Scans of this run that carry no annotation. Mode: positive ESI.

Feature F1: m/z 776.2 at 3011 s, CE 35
223.1 4
249.1 6
251.1 10
265.2 5
267.2 19
281.1 96
285.2 4
297.0 9
298.7 4
325.0 8
341.1 18
355.2 34
370.9 48
388.5 7
429.0 54
444.9 63
502.9 100
505.0 4
518.9 43
673.6 4
713.0 6
739.1 8
740.2 76
740.8 50
757.5 7
758.3 5
759.1 8
760.5 5

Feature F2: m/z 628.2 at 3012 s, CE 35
191.1 5
207.1 19
209.0 2
223.1 36
225.1 3
239.7 1
240.6 5
267.0 3
281.1 3
297.0 5
355.2 30
371.0 100
374.3 2
388.6 4
429.1 3
445.0 37
535.2 2
563.2 1
565.1 1
581.4 1
591.7 2
592.7 37
608.3 1
609.5 10
610.5 5

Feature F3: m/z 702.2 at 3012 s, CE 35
207.1 9
223.1 16
225.2 3
249.0 5
267.1 13
281.1 24
284.9 5
297.0 17
314.6 6
325.2 4
341.1 27
355.1 37
358.8 3
371.0 50
429.0 95
431.1 3
444.9 100
462.7 6
519.0 8
638.2 3
639.0 3
650.9 5
665.7 6
666.6 73
683.2 11
683.9 9
684.6 9
685.4 12

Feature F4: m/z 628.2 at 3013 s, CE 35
191.2 7
207.2 17
208.0 14
223.1 34
224.2 18
240.6 6
267.0 8
268.2 6
297.0 6
355.1 38
356.1 58
371.0 65
371.9 100
431.7 5
445.1 15
446.1 39
519.0 5
547.1 6
551.1 9
565.2 15
583.2 8
593.0 30
593.8 27
597.0 5
597.6 6
609.4 5
610.7 50
611.3 37

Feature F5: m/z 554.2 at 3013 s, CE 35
231.5 3
311.5 2
327.3 9
355.1 16
370.3 4
371.0 100
390.5 3
395.2 3
435.9 4
441.4 5
442.4 4
445.3 4
473.5 5
490.8 5
491.4 19
494.7 3
505.0 4
508.2 8
509.3 24
512.2 3
518.3 5
519.0 31
526.5 4
534.0 3
534.7 7
535.8 78
536.7 43
554.3 3

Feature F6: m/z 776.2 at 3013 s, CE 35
249.2 4
250.9 6
265.2 8
267.1 10
269.3 4
281.1 84
297.1 15
298.7 8
325.1 5
341.1 30
355.0 33
358.8 4
371.0 48
388.4 7
429.1 45
444.9 49
502.9 100
508.3 4
518.7 22
549.3 4
574.5 3
605.8 4
667.3 3
724.5 10
739.9 47
740.7 64
757.4 8
758.8 8

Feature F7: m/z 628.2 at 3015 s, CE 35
191.1 5
207.1 18
223.2 35
225.1 2
240.2 2
240.8 4
267.1 3
281.1 2
296.9 5
355.1 27
371.0 100
373.1 1
374.2 2
388.8 3
429.0 3
444.9 37
535.1 2
563.1 2
564.4 1
565.4 1
576.4 1
581.4 1
582.5 1
592.0 5
592.7 32
608.5 1
609.3 6
610.2 7

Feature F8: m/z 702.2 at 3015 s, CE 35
207.0 6
223.1 14
249.1 4
251.0 3
265.1 4
267.2 17
281.1 15
297.0 10
314.7 6
341.1 23
355.1 36
357.6 2
370.9 48
429.0 100
445.0 94
462.6 4
503.2 5
518.9 10
649.9 4
650.6 5
665.7 11
666.5 56
667.5 2
673.9 2
683.2 14
684.1 11
685.3 11
702.5 2

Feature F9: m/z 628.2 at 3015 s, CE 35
207.2 28
208.2 14
223.1 26
224.2 17
240.5 8
267.2 20
341.1 7
355.2 44
356.2 47
371.0 76
372.0 100
375.4 8
429.4 15
444.9 14
446.0 58
456.5 8
481.6 9
498.3 7
547.3 17
564.8 14
565.6 11
582.9 18
583.6 7
592.2 9
593.2 41
593.9 41
610.4 30
611.3 57

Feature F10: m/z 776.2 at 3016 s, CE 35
249.2 6
251.1 6
265.1 9
267.1 14
281.1 66
296.8 14
298.5 5
341.1 20
344.4 4
355.2 24
371.1 37
388.7 6
393.4 4
415.2 4
429.1 61
444.4 9
445.1 24
502.3 7
503.0 100
518.9 11
592.6 6
724.3 6
739.8 23
740.4 62
741.1 4
757.6 10
758.6 5
759.4 7

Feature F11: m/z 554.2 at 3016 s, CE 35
169.2 6
225.1 6
325.5 5
327.3 12
337.5 5
371.1 98
409.3 7
417.5 6
425.4 5
441.3 5
452.3 5
456.8 6
466.3 8
469.6 6
473.0 13
481.4 6
490.5 9
491.2 24
493.7 6
505.1 5
508.0 10
509.2 37
518.7 28
523.2 5
526.3 6
535.3 33
536.3 100
537.2 20

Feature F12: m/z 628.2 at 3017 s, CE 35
191.0 4
207.1 18
209.1 1
223.1 33
225.0 2
240.6 6
267.1 3
281.1 3
297.1 4
355.1 29
371.0 100
373.2 1
374.3 2
375.3 1
388.0 1
388.8 4
429.0 3
444.9 38
535.2 2
562.9 1
565.2 1
576.5 1
581.2 1
592.6 35
608.5 1
609.2 5
610.2 6
611.2 1

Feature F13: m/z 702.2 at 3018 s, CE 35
207.0 8
223.2 10
249.1 3
251.2 4
267.1 16
281.1 19
297.0 13
314.7 4
341.1 19
355.1 30
358.8 3
371.0 50
397.4 4
429.0 100
445.0 92
462.6 5
483.3 3
503.0 3
518.6 5
519.2 3
620.4 5
650.6 7
665.5 10
666.6 65
682.7 3
683.6 21
684.6 9
685.4 15

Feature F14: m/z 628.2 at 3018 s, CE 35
191.1 6
203.0 5
207.1 19
208.2 7
223.2 38
224.2 16
303.4 6
308.4 6
337.1 5
355.1 42
356.1 27
359.4 5
371.0 66
372.0 100
376.5 7
430.1 6
445.0 18
446.0 43
547.3 8
548.5 6
565.3 20
566.3 5
567.5 7
582.9 10
593.2 27
593.8 59
609.9 7
610.9 75

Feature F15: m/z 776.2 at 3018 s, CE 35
249.1 4
251.0 8
264.9 7
266.6 4
267.2 10
281.1 97
297.0 18
298.7 8
325.0 3
341.1 34
355.2 40
371.1 43
388.7 9
415.2 7
429.1 60
445.0 34
498.4 3
502.9 100
503.7 4
518.5 11
519.2 4
521.2 3
695.2 3
712.2 3
739.9 25
740.7 73
757.5 12
758.5 4

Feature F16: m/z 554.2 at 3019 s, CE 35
227.0 3
265.4 3
297.6 4
327.3 6
355.3 10
366.6 5
371.0 100
409.3 2
422.6 2
425.5 2
465.0 3
473.2 2
473.9 2
481.3 5
482.5 3
490.2 6
491.1 13
493.6 3
496.3 3
508.4 7
509.3 25
517.8 6
518.9 29
525.6 4
535.2 14
536.1 37
536.7 19
537.4 4

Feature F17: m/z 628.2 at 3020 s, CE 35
191.0 5
207.1 18
209.1 1
223.2 36
225.1 2
239.8 1
240.6 5
267.1 2
281.1 2
297.1 4
355.1 27
371.0 100
373.2 2
374.4 2
388.6 5
429.1 2
445.0 37
535.1 2
563.2 2
564.4 2
581.3 1
591.8 3
592.7 38
608.9 4
609.5 4
610.2 5

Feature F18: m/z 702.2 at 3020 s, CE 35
207.1 11
223.2 12
249.1 3
267.0 12
281.2 27
296.9 14
298.9 3
314.6 6
341.1 21
355.1 49
371.0 53
428.5 17
429.1 97
433.1 3
444.9 100
503.3 4
518.8 12
638.4 5
650.7 4
653.4 3
655.9 4
664.7 3
665.3 4
666.0 21
666.7 55
683.0 5
683.9 17
685.1 19

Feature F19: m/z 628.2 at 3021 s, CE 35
207.1 15
208.2 4
223.1 26
224.2 17
267.3 7
268.1 5
282.1 4
297.2 4
297.9 4
355.2 16
356.2 35
370.9 53
371.9 100
375.2 4
376.3 4
415.1 4
429.9 14
445.0 15
446.0 35
547.2 9
554.9 3
564.7 4
565.4 14
583.2 10
592.4 7
593.5 70
610.4 36
611.2 19

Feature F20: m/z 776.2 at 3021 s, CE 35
249.1 5
251.1 8
265.1 16
267.1 17
271.3 4
281.1 99
284.9 7
296.9 10
298.8 11
325.0 5
341.1 24
355.1 31
371.0 48
388.5 8
414.9 4
429.0 75
445.0 47
502.9 100
518.6 24
539.4 6
592.1 4
612.6 6
695.9 4
729.6 4
739.9 42
740.6 58
757.7 14
758.8 7

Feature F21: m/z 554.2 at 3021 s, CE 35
223.0 9
235.6 4
294.9 7
302.3 4
313.3 4
355.0 8
371.1 100
382.3 4
398.2 5
421.3 5
425.7 5
438.4 4
441.3 5
448.3 6
454.3 5
473.5 5
481.6 8
490.5 5
491.2 16
508.5 17
509.2 39
518.5 16
519.1 7
523.2 4
534.7 8
535.9 66
536.6 32
537.3 5

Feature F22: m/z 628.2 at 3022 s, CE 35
191.1 5
207.1 17
209.1 2
223.1 39
225.1 2
240.0 2
240.7 5
267.2 3
281.0 2
296.9 4
355.2 28
371.0 100
373.2 1
374.2 3
388.6 6
429.2 3
444.9 40
535.1 2
563.4 2
576.7 1
581.1 1
583.4 1
591.9 9
592.7 32
607.6 1
609.2 8
610.2 7
611.3 1

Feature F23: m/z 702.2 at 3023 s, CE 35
207.1 6
223.2 11
250.9 6
267.2 14
281.1 20
297.0 13
313.9 3
314.7 6
341.2 22
355.1 39
358.4 3
371.0 53
429.0 100
431.0 3
444.5 25
445.1 71
462.6 4
518.9 4
637.9 3
650.7 5
655.7 3
665.5 10
666.1 24
666.8 47
682.8 5
683.7 14
684.5 18
685.4 13

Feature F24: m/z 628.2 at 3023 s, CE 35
191.0 4
207.1 12
208.2 17
223.0 31
224.1 16
241.4 9
267.1 10
268.0 7
282.1 9
355.1 22
356.2 30
370.9 66
372.0 100
389.5 6
445.1 10
446.1 53
497.3 5
547.2 9
565.4 19
569.6 8
583.3 16
591.9 7
592.9 6
593.5 76
608.7 6
610.2 22
611.3 63
612.4 11

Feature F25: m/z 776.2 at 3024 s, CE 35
223.0 7
248.5 3
249.2 5
251.1 5
265.1 6
267.1 20
281.2 80
296.9 7
297.5 3
298.7 6
341.0 12
355.1 28
370.9 48
388.8 7
415.2 3
429.1 58
444.4 9
445.0 31
502.9 100
518.7 14
521.7 6
537.7 4
587.8 4
713.1 4
740.1 57
740.8 26
757.6 6
758.4 9

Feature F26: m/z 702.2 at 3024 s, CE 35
223.1 9
281.1 24
282.2 11
296.9 12
299.4 8
341.1 13
341.9 17
355.1 21
356.3 25
371.0 30
372.2 24
397.3 15
398.4 8
415.4 7
429.0 58
430.0 84
445.0 52
446.1 55
463.6 10
502.8 8
504.0 9
639.4 29
651.3 11
657.4 8
667.0 52
667.7 70
685.2 100
686.4 16

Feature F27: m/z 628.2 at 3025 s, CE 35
191.1 6
207.0 18
209.1 2
223.2 35
225.0 2
240.7 5
267.1 3
281.2 3
297.0 4
355.1 29
371.0 100
373.2 2
374.2 2
388.6 4
429.2 3
445.0 40
535.2 2
563.3 2
565.2 1
576.5 1
581.4 1
582.3 1
592.0 4
592.7 38
608.2 2
609.3 7
610.2 6

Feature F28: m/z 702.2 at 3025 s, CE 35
207.2 6
223.2 14
249.1 3
251.1 5
267.1 12
281.2 19
297.0 11
298.6 3
314.5 7
341.1 18
355.1 27
358.7 4
370.9 49
429.0 100
444.9 76
447.1 3
503.0 3
518.7 5
620.3 3
638.5 4
650.4 7
653.3 4
655.6 4
665.1 5
666.5 63
682.8 4
683.8 19
685.1 12

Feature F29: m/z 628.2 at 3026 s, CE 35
191.1 10
207.1 14
208.2 15
223.0 38
224.2 16
240.4 19
267.1 13
268.1 14
297.0 9
355.1 33
356.1 53
370.9 87
372.0 100
375.2 9
376.4 7
411.3 7
430.1 7
445.1 20
446.0 31
523.2 7
565.3 38
566.3 11
583.3 14
593.0 13
593.6 85
610.6 46
611.5 20
612.4 7

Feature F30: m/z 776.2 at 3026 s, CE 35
249.1 13
251.1 5
265.2 4
267.1 17
269.1 5
281.2 100
297.1 12
298.7 5
341.1 26
355.0 19
358.3 4
371.0 57
388.7 6
429.0 59
445.0 37
502.8 95
519.0 25
538.2 3
645.1 4
649.8 4
724.8 4
729.8 7
730.5 4
739.5 19
740.6 93
757.0 8
758.2 9
759.5 6

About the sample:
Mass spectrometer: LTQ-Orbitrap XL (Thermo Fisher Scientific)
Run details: blank injection
Project: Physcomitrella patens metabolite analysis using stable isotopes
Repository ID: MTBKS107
